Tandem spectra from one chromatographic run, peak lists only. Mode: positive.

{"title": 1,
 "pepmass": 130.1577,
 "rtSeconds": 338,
 "ions": [[74.097, 19], [88.981, 2], [130.159, 100]]}

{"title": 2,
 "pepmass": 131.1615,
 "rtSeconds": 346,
 "ions": [[74.096, 100], [131.162, 58]]}

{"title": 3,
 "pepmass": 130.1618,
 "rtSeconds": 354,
 "ions": [[74.096, 22], [78.997, 1], [88.981, 1], [130.159, 100]]}

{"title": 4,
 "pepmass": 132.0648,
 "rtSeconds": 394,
 "ions": [[74.096, 21], [130.159, 100]]}

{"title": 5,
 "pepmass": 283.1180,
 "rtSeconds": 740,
 "ions": [[65.039, 5], [91.055, 35], [119.049, 100], [120.053, 12]]}

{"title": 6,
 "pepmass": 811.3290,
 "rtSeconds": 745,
 "ions": [[409.163, 100], [410.165, 19], [411.170, 5], [425.137, 52], [426.140, 12], [427.138, 6], [427.234, 3]]}

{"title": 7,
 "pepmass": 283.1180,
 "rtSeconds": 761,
 "ions": [[69.033, 5], [83.049, 5], [85.028, 2], [91.054, 24], [92.058, 3], [111.044, 3], [119.049, 100], [120.053, 10], [129.055, 3], [137.061, 2]]}

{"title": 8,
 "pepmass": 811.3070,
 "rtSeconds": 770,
 "ions": [[409.162, 14], [410.163, 3], [425.136, 100], [426.139, 23], [427.137, 10], [428.135, 2]]}

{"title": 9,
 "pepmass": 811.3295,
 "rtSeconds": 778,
 "ions": [[409.163, 100], [410.166, 22], [411.169, 4], [425.137, 39], [425.155, 30], [426.140, 10], [426.161, 7], [427.137, 3]]}

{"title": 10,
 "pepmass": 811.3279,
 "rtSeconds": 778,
 "ions": [[409.162, 100], [410.165, 24], [411.169, 3], [425.136, 45], [425.155, 31], [426.140, 11], [426.159, 7], [427.136, 4]]}

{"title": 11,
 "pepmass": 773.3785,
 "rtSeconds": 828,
 "ions": [[71.049, 4], [83.049, 7], [101.060, 2], [119.049, 7], [175.016, 73], [176.020, 5], [227.048, 4], [231.079, 4], [267.124, 4], [275.068, 4], [331.131, 79], [332.135, 11], [387.194, 100], [388.197, 18], [389.199, 3]]}

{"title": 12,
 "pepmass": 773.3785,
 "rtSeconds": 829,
 "ions": [[71.049, 4], [83.049, 8], [101.060, 3], [119.049, 4], [175.016, 90], [176.020, 6], [227.047, 4], [231.078, 3], [275.069, 4], [331.131, 85], [332.134, 13], [387.194, 100], [388.197, 19], [389.198, 3]]}

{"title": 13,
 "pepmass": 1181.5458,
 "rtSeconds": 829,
 "ions": [[409.176, 100], [410.179, 21], [411.182, 3], [795.361, 15], [796.365, 5]]}

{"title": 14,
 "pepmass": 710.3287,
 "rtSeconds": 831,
 "ions": [[81.069, 4], [123.118, 5], [155.032, 12], [277.142, 22], [278.144, 4], [324.143, 100], [325.146, 18], [326.150, 4], [409.176, 29], [410.179, 5]]}

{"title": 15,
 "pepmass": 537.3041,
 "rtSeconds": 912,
 "ions": [[91.054, 2], [109.101, 2], [119.049, 7], [537.304, 100]]}

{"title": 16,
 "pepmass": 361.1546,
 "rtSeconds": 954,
 "ions": [[81.069, 5], [102.092, 15], [123.117, 5], [283.263, 16], [302.196, 8], [312.253, 6], [340.321, 15], [361.154, 100]]}

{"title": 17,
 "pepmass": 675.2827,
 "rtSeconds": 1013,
 "ions": [[109.102, 2], [335.067, 2], [375.250, 2], [561.214, 3], [603.189, 3], [604.190, 2], [619.217, 4], [633.307, 2], [675.282, 100]]}

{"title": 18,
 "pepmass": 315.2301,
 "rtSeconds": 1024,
 "ions": [[315.164, 26], [315.230, 100]]}

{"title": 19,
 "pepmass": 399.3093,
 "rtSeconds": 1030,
 "ions": [[313.237, 4], [399.309, 100]]}

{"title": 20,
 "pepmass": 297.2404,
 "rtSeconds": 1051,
 "ions": [[109.101, 3], [297.240, 100]]}

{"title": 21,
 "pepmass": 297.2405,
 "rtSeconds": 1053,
 "ions": [[109.101, 3], [297.241, 100]]}

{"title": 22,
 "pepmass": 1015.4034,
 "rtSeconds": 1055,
 "ions": [[527.184, 100], [528.187, 32], [529.186, 11]]}

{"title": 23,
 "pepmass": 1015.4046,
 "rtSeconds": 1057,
 "ions": [[527.183, 100], [528.187, 34], [529.186, 13], [530.182, 3]]}

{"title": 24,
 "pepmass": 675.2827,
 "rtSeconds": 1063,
 "ions": [[83.049, 1], [109.101, 2], [149.097, 1], [181.026, 2], [409.175, 1], [675.282, 100]]}

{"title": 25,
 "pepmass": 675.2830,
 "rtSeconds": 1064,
 "ions": [[83.049, 1], [109.102, 3], [149.096, 1], [181.027, 3], [409.175, 1], [471.132, 1], [675.282, 100]]}

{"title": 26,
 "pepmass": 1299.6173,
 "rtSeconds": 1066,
 "ions": [[455.136, 28], [456.139, 6], [561.214, 2], [605.240, 23], [606.242, 7], [633.306, 4], [661.302, 100], [662.306, 35], [663.307, 8]]}

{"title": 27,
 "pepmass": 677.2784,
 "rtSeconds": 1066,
 "ions": [[109.101, 5], [149.096, 2], [181.026, 3], [471.131, 13], [472.135, 3], [675.282, 100], [677.280, 35]]}

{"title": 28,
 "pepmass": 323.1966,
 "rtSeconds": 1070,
 "ions": [[81.070, 3], [323.197, 100]]}

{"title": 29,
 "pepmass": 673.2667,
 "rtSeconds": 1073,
 "ions": [[109.101, 4], [673.266, 100]]}

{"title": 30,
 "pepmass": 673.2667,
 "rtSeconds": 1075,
 "ions": [[109.102, 3], [673.266, 100]]}

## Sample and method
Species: Pseudo-nitzschia multistriata
Mass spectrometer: Bruker Daltonics maXis series
Preparation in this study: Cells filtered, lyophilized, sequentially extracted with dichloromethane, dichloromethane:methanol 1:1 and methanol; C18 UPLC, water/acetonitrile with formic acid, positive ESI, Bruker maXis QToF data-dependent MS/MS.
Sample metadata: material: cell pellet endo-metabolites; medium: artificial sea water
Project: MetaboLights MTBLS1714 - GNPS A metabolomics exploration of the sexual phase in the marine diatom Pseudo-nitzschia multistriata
